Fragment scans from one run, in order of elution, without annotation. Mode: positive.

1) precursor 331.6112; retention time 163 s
98.987[93] 110.976[84] 123.046[92] 135.002[85] 181.046[137] 189.093[86] 205.080[99] 206.044[85] 210.095[96] 218.049[92]
231.104[106] 249.109[426] 283.082[97] 287.075[95] 294.912[109] 311.094[251] 312.926[324] 313.924[135] 320.101[1000] 321.110[89]
329.107[570] 330.106[153]

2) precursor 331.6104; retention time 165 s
137.055[471] 163.035[377] 176.033[646] 177.006[498] 181.048[891] 182.923[366] 195.023[370] 224.065[405] 224.202[424] 224.902[502]
233.898[405] 243.868[463] 254.880[366] 258.915[467] 264.854[366] 276.894[393] 279.062[646] 287.134[381] 308.911[502] 312.927[1000]
315.067[405] 320.112[603]

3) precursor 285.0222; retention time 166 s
108.045[113] 156.011[1000] 181.063[145] 197.059[145] 198.045[126] 209.073[144] 209.121[136] 212.860[193] 215.060[112] 217.081[106]
231.032[112] 238.915[119] 251.127[422] 252.126[205] 255.046[141] 260.910[145] 266.914[131] 269.034[148] 276.946[152] 283.075[197]
283.115[125] 283.152[457]

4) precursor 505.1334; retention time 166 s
181.053[123] 232.092[178] 250.907[115] 253.917[116] 285.852[148] 312.320[161] 322.846[155] 341.890[146] 347.898[179] 379.042[168]
397.981[118] 412.761[115] 418.009[137] 418.364[171] 440.017[122] 442.488[149] 471.265[126] 473.868[131] 480.221[149] 488.792[122]
498.486[204] 505.132[1000]

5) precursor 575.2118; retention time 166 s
195.097[77] 232.066[89] 252.947[72] 273.881[58] 293.901[63] 331.826[83] 421.095[50] 430.333[52] 437.838[74] 437.956[51]
447.109[109] 459.336[90] 478.832[59] 490.571[107] 496.818[65] 502.913[58] 503.777[79] 510.773[53] 548.781[48] 569.141[61]
573.219[114] 575.213[1000]

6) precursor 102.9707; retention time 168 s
84.960[1000] 88.023[743] 97.027[228] 102.970[479]

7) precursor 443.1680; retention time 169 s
229.011[121] 253.058[105] 269.134[149] 281.070[81] 329.834[146] 335.863[98] 346.970[131] 359.249[103] 359.864[110] 362.832[89]
366.453[119] 384.833[82] 397.835[131] 401.855[133] 406.097[105] 419.069[90] 425.022[87] 426.817[100] 430.366[82] 435.335[123]
441.532[112] 443.169[1000]

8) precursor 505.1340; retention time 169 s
287.108[91] 290.899[65] 322.904[55] 323.097[89] 329.976[69] 350.338[94] 351.827[74] 352.907[75] 356.945[76] 361.326[94]
367.889[78] 398.789[56] 399.343[53] 406.953[63] 411.484[89] 429.474[76] 463.350[85] 463.517[80] 464.857[87] 498.993[68]
502.301[82] 505.132[1000]

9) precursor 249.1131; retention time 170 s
123.044[610] 148.067[680] 157.002[440] 172.084[375] 177.891[475] 184.968[335] 189.096[375] 191.099[360] 200.946[405] 203.057[330]
204.937[480] 209.961[380] 212.923[645] 214.914[340] 214.943[595] 222.922[1000] 232.931[435] 232.961[540] 236.066[360] 240.929[400]
245.924[530] 246.045[410]

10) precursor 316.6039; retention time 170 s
149.062[266] 181.048[1000] 186.043[275] 189.060[212] 200.041[303] 209.046[261] 237.035[347] 239.075[268] 248.070[238] 249.112[585]
251.090[221] 265.920[219] 265.987[228] 269.089[238] 270.039[324] 278.908[289] 298.922[289] 299.905[221] 301.969[217] 305.094[818]
314.094[510] 314.926[271]

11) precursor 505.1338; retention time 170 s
177.157[51] 181.051[82] 237.866[49] 252.128[49] 262.077[53] 265.085[55] 308.910[54] 320.870[61] 368.909[54] 381.345[62]
385.328[68] 398.420[53] 406.114[50] 413.180[56] 430.207[79] 440.423[52] 443.172[61] 455.969[50] 459.825[54] 461.013[50]
498.495[78] 505.128[1000]

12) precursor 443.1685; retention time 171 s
156.966[101] 192.063[94] 241.001[120] 272.935[89] 297.081[81] 321.843[107] 329.003[85] 341.855[103] 342.397[79] 362.996[79]
363.040[102] 367.909[137] 368.040[100] 371.887[83] 373.430[146] 376.880[89] 413.148[108] 414.980[99] 423.867[115] 433.081[83]
441.189[130] 443.169[1000]

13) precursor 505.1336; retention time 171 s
181.050[65] 221.016[48] 229.919[39] 246.093[48] 253.928[59] 265.108[38] 303.372[52] 347.771[47] 359.858[56] 377.093[46]
400.339[52] 407.897[43] 428.420[40] 433.293[47] 443.167[111] 445.093[43] 459.834[50] 485.091[40] 492.519[41] 497.844[41]
498.489[83] 505.132[1000]

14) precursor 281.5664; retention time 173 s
129.072[104] 170.989[98] 181.016[81] 181.049[1000] 182.053[86] 193.945[158] 197.069[84] 201.005[105] 201.039[93] 212.002[81]
219.011[195] 224.895[97] 235.906[95] 237.025[246] 246.919[97] 248.084[154] 255.039[115] 257.084[166] 270.053[498] 270.922[91]
271.936[86] 279.069[290]

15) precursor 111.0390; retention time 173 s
79.017[248] 90.905[150] 91.024[128] 97.030[353] 99.013[1000] 100.033[767] 109.032[932]

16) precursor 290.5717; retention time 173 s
116.991[126] 121.063[105] 151.040[106] 181.047[1000] 182.055[225] 184.071[123] 189.027[107] 192.074[88] 201.000[90] 219.015[111]
221.012[101] 221.153[85] 225.151[76] 248.084[109] 249.005[98] 269.099[160] 271.129[88] 274.763[79] 278.055[104] 279.069[305]
279.990[83] 282.914[98]

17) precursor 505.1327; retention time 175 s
187.076[703] 261.921[812] 277.071[645] 308.906[572] 317.845[580] 343.046[580] 350.359[783] 351.872[862] 368.976[602] 380.118[978]
390.353[623] 406.860[790] 410.366[739] 412.238[609] 420.171[696] 424.473[725] 429.821[659] 435.142[747] 443.175[1000] 472.828[971]
475.020[761] 498.497[667]

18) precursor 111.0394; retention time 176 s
88.026[1000] 91.032[425] 96.008[318] 97.029[439] 97.923[264] 98.115[189] 98.854[75] 99.016[818] 101.959[129] 105.015[550]
111.038[371]

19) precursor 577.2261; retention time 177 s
224.049[32] 292.076[32] 346.112[29] 350.872[32] 355.082[39] 358.840[34] 365.813[39] 376.822[34] 381.863[35] 392.821[36]
397.284[32] 407.134[30] 410.991[48] 436.140[48] 441.991[32] 444.853[31] 445.174[55] 448.869[42] 508.083[40] 525.444[41]
575.220[32] 577.223[1000]

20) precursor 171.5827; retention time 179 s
88.953[287] 100.952[136] 115.968[405] 124.973[1000] 125.096[375] 134.944[486] 134.960[239] 139.037[66] 141.044[291] 142.068[324]
151.071[599] 152.957[280] 153.056[224] 154.950[70] 160.078[434] 162.043[195] 165.088[283] 169.080[596]

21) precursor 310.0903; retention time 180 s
149.130[392] 180.028[459] 181.064[443] 187.043[643] 192.090[377] 195.022[459] 201.033[388] 217.155[549] 220.992[431] 228.062[416]
234.987[388] 248.066[420] 251.860[408] 260.916[400] 264.115[412] 272.889[545] 278.080[463] 279.055[388] 296.956[431] 299.899[443]
300.896[502] 310.089[1000]

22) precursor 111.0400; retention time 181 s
77.999[515] 79.017[979] 82.023[447] 88.021[1000] 97.026[826] 99.855[94]

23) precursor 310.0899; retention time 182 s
112.977[446] 121.069[397] 151.038[550] 156.044[451] 160.988[419] 181.054[415] 186.904[473] 189.069[432] 191.113[550] 193.089[446]
208.080[523] 221.075[423] 228.065[428] 251.091[635] 255.049[631] 262.894[446] 269.916[401] 273.086[554] 273.894[464] 275.059[1000]
290.906[432] 299.905[441]

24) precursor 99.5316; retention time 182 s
79.022[671] 88.021[298] 97.029[1000] 97.994[176]

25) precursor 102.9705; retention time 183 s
84.959[1000] 88.024[291] 90.019[80] 102.969[203]

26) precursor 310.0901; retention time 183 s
97.028[585] 161.061[225] 171.004[249] 184.050[225] 185.911[220] 196.911[529] 206.093[233] 217.090[355] 238.095[307] 239.932[228]
242.901[606] 245.068[233] 249.164[299] 257.893[238] 260.093[254] 266.110[291] 269.009[220] 273.015[257] 291.892[235] 302.093[294]
308.151[370] 310.092[1000]

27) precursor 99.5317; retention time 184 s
79.018[294] 80.990[151] 87.000[241] 88.020[228] 93.041[34] 97.030[1000] 97.067[100]

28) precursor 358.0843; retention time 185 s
201.029[77] 214.053[73] 217.061[79] 219.018[74] 228.067[134] 235.101[79] 238.070[148] 247.080[81] 248.066[78] 260.865[77]
277.204[74] 303.066[74] 310.089[1000] 311.092[137] 312.877[77] 319.096[510] 319.364[78] 319.714[73] 320.917[81] 328.096[263]
337.876[85] 338.887[70]

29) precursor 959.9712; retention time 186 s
159.117[63] 457.177[79] 585.775[15] 608.977[57] 619.039[62] 631.844[43] 661.409[15] 720.597[41] 725.163[75] 733.209[55]
736.155[71] 752.215[45] 770.344[56] 789.085[46] 805.220[39] 855.055[78] 909.439[14] 944.596[49] 947.598[15] 957.339[29]
957.979[58] 959.963[1000]

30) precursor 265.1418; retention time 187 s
87.043[22] 116.964[20] 147.084[25] 149.099[32] 151.034[19] 153.057[21] 181.099[29] 203.021[26] 214.085[24] 224.061[23]
225.906[21] 228.893[21] 233.055[22] 233.922[25] 242.903[26] 246.078[20] 246.899[20] 247.043[22] 249.151[24] 255.211[26]
256.089[19] 265.140[1000]

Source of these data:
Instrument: maXis
Study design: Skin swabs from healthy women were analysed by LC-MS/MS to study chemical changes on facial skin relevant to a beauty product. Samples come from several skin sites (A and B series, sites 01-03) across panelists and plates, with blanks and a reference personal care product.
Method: C18 reverse phase, ESI positive, maXis
Run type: blank
Data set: Shiseido skin samples
